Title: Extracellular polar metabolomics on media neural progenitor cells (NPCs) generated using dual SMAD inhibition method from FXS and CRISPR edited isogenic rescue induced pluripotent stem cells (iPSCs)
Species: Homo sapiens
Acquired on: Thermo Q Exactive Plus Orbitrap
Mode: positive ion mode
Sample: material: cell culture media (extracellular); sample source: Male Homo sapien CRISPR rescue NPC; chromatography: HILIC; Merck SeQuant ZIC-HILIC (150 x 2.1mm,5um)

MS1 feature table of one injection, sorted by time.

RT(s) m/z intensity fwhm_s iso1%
228 209.096 8.7e4 24 -
228 255.243 7.7e4 40 -
228 312.201 7.5e4 20 -
228 96.064 7.2e4 10 -
229 148.087 1.4e5 106 -
229 170.011 1.4e5 7 -
229 170.153 1.3e5 9 -
229 521.336 9.3e4 23 -
229 312.165 8.8e4 14 -
229 761.391 8.5e4 14 -
229 177.113 8.5e4 66 -
229 284.196 6.3e4 16 -
229 116.090 5.9e4 13 -
231 377.145 1.5e5 22 -
231 231.084 1.0e5 89 -
231 189.113 9.7e4 56 -
231 196.108 7.1e4 13 -
231 206.092 6.9e4 23 -
232 128.953 2.6e5 65 -
232 209.102 1.5e5 63 -
232 138.055 1.3e5 49 -
232 122.060 9.6e4 34 -
232 207.124 7.8e4 19 -
232 211.180 5.6e4 7 -
233 356.191 8.1e4 7 -
235 127.050 9.7e4 166 -
235 250.987 8.8e4 121 -
235 389.257 8.6e4 9 -
235 550.628 8.3e4 43 -
235 382.279 6.2e4 11 -
235 196.126 5.3e4 29 -
236 127.058 1.8e5 76 -
236 178.129 1.3e5 16 -
236 204.123 1.1e5 63 -
236 178.130 1.1e5 40 -
236 247.057 1.1e5 108 -
236 182.092 9.4e4 62 -
236 186.076 8.9e4 10 -
236 140.107 6.9e4 19 -
236 261.087 6.6e4 50 -
236 147.091 6.5e4 14 -
236 204.138 5.8e4 19 -
238 232.154 3.4e5 26 -
238 206.117 1.1e5 57 -
238 156.065 8.6e4 14 -
238 223.107 8.6e4 50 -
238 103.087 6.6e4 16 -
241 83.061 4.8e5 186 -
241 106.086 2.5e5 100 -
241 180.088 1.2e5 99 -
241 195.088 7.2e4 19 -
241 127.039 7.0e4 6 -
242 167.081 2.6e5 108 -
242 130.050 7.3e4 33 -
242 128.107 6.4e4 10 -
242 96.064 6.3e4 16 -
242 207.028 6.1e4 22 -
242 85.040 5.7e4 7 -
244 150.077 3.9e5 37 -
244 136.087 2.1e5 145 -
244 182.048 7.0e4 23 -
244 208.022 6.1e4 7 -
245 153.066 2.4e5 76 -
245 185.092 1.8e5 188 -
245 296.170 4.5e4 10 -
246 129.066 1.7e5 115 -
246 163.098 1.6e5 130 -
246 179.081 1.1e5 143 -
246 136.076 5.8e4 27 -
246 206.092 5.6e4 10 -
246 82.066 5.6e4 7 -
246 122.086 5.6e4 10 -
246 146.137 5.3e4 10 -
248 128.071 2.1e5 176 -
248 400.243 6.4e4 16 -
248 209.128 5.8e4 13 -
248 435.164 5.6e4 14 -
249 368.424 1.2e5 178 -
249 186.112 1.1e5 26 -
249 164.082 1.1e5 57 -
249 257.149 9.4e4 39 -
249 73.085 6.6e4 37 -
251 131.081 1.1e5 140 -
251 198.149 9.0e4 96 -
251 652.410 8.2e4 20 -
251 245.101 7.7e4 13 -
251 281.116 6.2e4 9 -
251 382.279 5.3e4 12 -
251 207.076 5.0e4 10 -
252 177.066 7.5e4 59 -
252 761.392 5.9e4 10 -
254 260.071 1.6e5 19 -
254 433.283 5.9e4 9 -
254 176.875 5.8e4 10 -
255 343.189 1.8e5 19 -
255 118.082 1.2e5 116 -
255 119.086 9.0e4 95 -
255 186.076 6.4e4 14 -
255 212.084 4.8e4 10 -
256 200.139 5.4e4 13 -
258 85.076 2.9e5 159 -
258 101.071 2.7e5 86 -
258 224.111 2.2e5 19 -
258 142.050 2.0e5 165 -
258 114.128 1.1e5 132 -
258 140.037 8.9e4 14 -
258 161.128 7.3e4 36 -
258 156.102 6.6e4 32 -
258 75.056 6.5e4 30 -
258 181.108 6.2e4 19 -
259 223.119 4.5e5 20 -
259 200.092 2.1e5 26 -
259 267.173 1.9e5 17 -
259 326.210 1.8e5 19 -
259 134.027 1.2e5 17 -
259 149.082 1.2e5 155 -
259 248.169 1.1e5 75 -
259 112.076 1.0e5 159 -
259 269.100 9.5e4 63 -
259 315.094 8.7e4 14 -
259 421.172 7.1e4 29 -
259 248.077 6.2e4 9 -
259 142.134 5.9e4 14 -
261 81.045 3.1e5 106 -
261 180.102 1.0e5 76 -
261 175.119 6.5e4 27 -
262 125.090 3.3e5 138 -
262 189.123 2.3e5 106 -
262 165.102 2.2e5 99 -
262 89.071 9.1e4 144 -
262 175.086 8.3e4 50 -
262 158.040 7.4e4 27 -
262 232.082 6.5e4 29 -
264 111.055 3.6e5 132 -
264 143.081 3.3e5 176 -
264 140.082 3.0e5 99 -
264 251.069 2.0e5 17 -
264 137.082 1.8e5 100 -
264 152.082 1.6e5 93 -
264 160.097 1.4e5 129 -
264 118.090 1.3e5 59 -
264 183.076 1.1e5 35 -
264 162.077 9.2e4 53 -
264 210.112 9.0e4 55 -
264 177.138 7.6e4 7 -
264 147.055 7.5e4 65 -
264 130.097 7.2e4 47 -
264 206.128 6.8e4 32 -
264 251.096 6.3e4 13 -
264 176.107 6.2e4 11 -
265 165.113 2.6e5 165 -
265 178.072 1.2e5 93 -
265 160.062 1.1e5 171 -
265 221.115 8.2e4 24 -
265 225.123 7.6e4 68 -
265 160.901 7.5e4 13 -
265 171.138 6.5e4 20 -
265 122.060 6.3e4 22 -
265 550.627 6.2e4 13 -
267 184.097 3.5e5 22 -
267 118.082 1.5e5 27 -
267 137.107 8.6e4 49 -
267 135.055 6.4e4 30 -
267 170.092 5.8e4 29 -
268 143.154 3.9e5 30 -
268 164.092 3.2e5 20 -
268 90.055 2.8e5 24 -
268 131.162 1.5e5 95 -
268 265.111 1.4e5 82 -
268 213.159 9.1e4 80 -
268 200.237 9.1e4 144 -
268 196.108 7.3e4 23 -
268 118.092 6.2e4 13 -
268 155.093 6.1e4 27 -
268 324.091 5.9e4 11 -
269 250.093 5.1e5 103 -
269 310.128 2.9e5 32 -
269 181.097 2.9e5 133 -
269 107.061 2.0e5 153 -
269 112.039 1.8e5 65 -
269 217.118 1.3e5 29 -
269 128.082 1.0e5 100 -
269 264.081 9.8e4 17 -
269 258.073 9.1e4 20 -
269 126.077 9.0e4 49 -
269 355.368 8.2e4 42 -
269 134.117 7.9e4 26 -
269 215.139 7.5e4 10 -
269 349.125 7.0e4 17 -
269 297.154 6.5e4 14 -
269 176.875 5.3e4 14 -
271 139.086 3.2e5 135 -
271 110.071 3.2e5 130 -
271 132.065 1.2e5 60 -
271 82.066 7.9e4 23 -
271 150.091 6.2e4 9 -
272 227.084 1.3e5 24 -
272 136.056 8.1e4 43 -
272 122.077 7.0e4 56 -
272 108.081 6.5e4 12 -
272 207.076 6.1e4 13 -
274 146.117 3.2e5 20 -
274 199.156 1.1e5 14 -
274 230.102 8.1e4 20 -
274 112.095 7.9e4 46 -
274 207.124 7.9e4 24 -
274 147.092 5.4e4 16 -
275 150.077 4.4e5 22 -
275 175.144 2.1e5 19 -
275 118.091 1.4e5 90 -
275 372.318 1.4e5 130 -
275 303.123 1.3e5 20 -
275 206.067 6.1e4 14 -
277 210.133 4.7e5 19 -
277 141.066 2.2e5 174 -
277 310.248 9.2e4 16 -
277 230.149 8.2e4 7 -
277 181.108 6.8e4 14 -
278 258.169 3.5e5 13 -
278 122.071 2.6e5 152 -
279 137.071 2.8e5 109 -
279 100.040 8.3e4 9 -
279 206.092 6.6e4 19 -
279 177.138 5.1e4 7 -
281 166.072 4.1e5 19 -
281 157.097 3.2e5 181 -
281 118.082 1.3e5 47 -
281 178.086 6.5e4 11 -
281 103.087 6.3e4 19 -
282 237.090 2.2e5 23 -
282 115.050 1.8e5 11 -
282 185.128 1.1e5 99 -
282 218.138 1.1e5 19 -
282 134.071 9.4e4 99 -
284 186.123 4.2e5 163 -
284 275.075 2.2e5 17 -
284 333.168 1.3e5 23 -
284 182.081 1.3e5 26 -
284 267.077 1.1e5 23 -
284 136.076 9.6e4 39 -
284 181.141 8.2e4 32 -
284 209.148 6.3e4 21 -
285 86.060 4.4e5 185 -
285 261.121 1.2e5 20 -
285 156.077 1.0e5 102 -
285 192.088 6.5e4 13 -
287 345.086 5.0e5 20 28
287 198.079 4.5e5 60 -
287 166.076 2.9e5 7 -
287 280.121 2.2e5 16 -
287 121.065 2.0e5 17 -
287 316.189 1.4e5 27 -
287 133.076 1.3e5 133 -
287 214.064 1.1e5 14 -
287 208.133 9.8e4 69 -
287 119.118 8.8e4 126 -
287 112.112 8.1e4 56 -
287 261.087 7.5e4 14 -
288 244.063 2.8e5 16 -
288 207.113 2.8e5 14 -
288 102.047 2.2e5 10 -
288 277.113 1.9e5 33 -
288 93.070 1.9e5 13 -
288 188.068 1.7e5 10 -
288 77.039 1.2e5 10 -
288 421.137 1.1e5 26 -
288 209.095 9.9e4 24 -
288 383.217 9.8e4 89 -
288 245.149 7.5e4 67 -
289 121.078 4.3e5 11 -
289 369.111 2.2e5 11 -
289 119.073 2.1e5 10 -
289 148.075 1.9e5 11 -
289 179.117 1.6e5 57 -
289 212.105 1.5e5 31 -
289 248.128 1.2e5 19 -
289 197.092 1.2e5 139 -
289 548.296 1.1e5 6 -
289 161.096 1.1e5 33 -
289 220.040 1.0e5 123 -
289 445.164 9.1e4 11 -
289 162.091 8.5e4 10 -
289 629.313 6.7e4 10 -
289 194.080 6.6e4 13 -
289 228.123 6.4e4 13 -
291 120.077 4.5e5 14 -
291 167.083 4.3e5 11 -
291 105.070 4.2e5 17 -
291 117.102 3.1e5 99 -
291 268.133 2.5e5 11 -
291 122.096 2.3e5 27 -
291 244.097 2.2e5 23 -
291 116.107 1.9e5 80 -
291 128.118 1.9e5 51 -
291 175.119 1.7e5 37 -
291 518.213 1.4e5 13 -
291 333.147 1.3e5 6 -
291 226.024 1.1e5 6 -
291 111.044 9.2e4 62 -
291 268.186 8.0e4 29 -
291 275.110 7.7e4 10 -
291 263.081 7.1e4 13 -
292 232.040 3.6e5 29 -
292 192.102 2.2e5 19 -
292 199.107 1.8e5 133 -
292 165.066 1.4e5 102 -
292 142.105 1.4e5 60 -
292 175.107 7.5e4 85 -
292 245.059 7.1e4 14 -
292 82.066 7.0e4 13 -
292 232.082 6.4e4 19 -
294 167.083 2.2e5 6 -
294 397.110 1.3e5 17 -
294 236.072 1.1e5 23 -
294 157.170 8.7e4 27 -
294 191.186 8.0e4 17 -
294 223.107 6.5e4 14 -
295 274.107 2.7e5 19 -
295 252.048 2.4e5 21 -
295 201.123 2.4e5 175 -
295 270.108 1.2e5 24 -
295 265.121 1.1e5 13 -
297 150.077 4.3e5 19 -
297 109.076 3.4e5 184 -
297 230.117 2.3e5 21 -
297 258.133 1.2e5 24 -
297 228.102 1.2e5 17 -
297 182.092 1.1e5 26 -
297 208.097 1.1e5 17 -
297 176.118 1.1e5 29 -
297 173.092 1.1e5 145 -
297 116.143 1.1e5 189 -
297 72.045 8.3e4 19 -
297 177.138 7.8e4 29 -
298 178.086 7.0e4 26 -
298 245.149 6.8e4 16 -
301 89.079 3.9e5 97 -
301 110.060 3.0e5 166 -
301 145.097 2.4e5 184 -
301 98.097 1.6e5 67 -
301 275.103 1.1e5 14 -
301 108.045 9.7e4 24 -
301 130.097 7.9e4 19 -
301 222.123 7.3e4 20 -
301 147.055 5.8e4 13 -
302 169.097 2.9e5 178 -
302 106.106 2.4e5 31 -
302 194.092 2.0e5 39 -
302 174.112 1.3e5 27 -
302 247.106 6.1e4 10 -
302 381.079 6.0e4 10 -
304 175.001 4.6e5 20 -
304 88.112 4.4e5 56 -
304 114.103 2.7e5 77 -
304 84.081 2.4e5 185 -
304 133.097 2.2e5 89 -
304 154.097 1.8e5 33 -
304 123.092 1.7e5 152 -
304 156.113 1.6e5 120 -
304 209.091 1.2e5 145 -
304 121.076 1.1e5 82 -
304 416.373 1.1e5 67 -
304 144.138 1.1e5 77 -
304 180.129 8.0e4 14 -
304 140.126 7.9e4 23 -
304 179.092 7.3e4 14 -
304 206.129 7.1e4 23 -
304 89.060 6.1e4 13 -
304 203.121 5.9e4 13 -
305 182.103 3.3e5 16 -
305 214.143 3.0e5 26 -
305 138.043 2.1e5 14 -
305 250.079 2.0e5 14 -
305 162.102 1.7e5 129 -
305 164.067 1.2e5 115 -
305 215.102 1.0e5 120 -
305 355.368 9.8e4 14 -
305 167.101 7.1e4 16 -
307 123.040 3.7e5 99 -
307 228.097 1.2e5 16 -
307 149.128 1.1e5 67 -
307 128.953 1.1e5 14 -
307 138.091 8.7e4 24 -
307 117.139 6.8e4 11 -
308 96.081 2.8e5 74 -
308 139.018 2.7e5 90 -
308 89.108 2.3e5 60 -
308 97.992 1.6e5 89 -
308 293.170 1.4e5 21 -
308 222.112 1.4e5 17 -
308 138.055 9.9e4 23 -
308 200.092 8.6e4 24 -
308 118.092 7.4e4 14 -
308 119.049 7.2e4 11 -
310 150.077 4.1e5 23 -
310 118.091 1.8e5 24 -
310 118.083 1.6e5 11 -
310 177.102 1.5e5 30 -
310 223.165 1.3e5 39 -
310 164.118 1.1e5 30 -
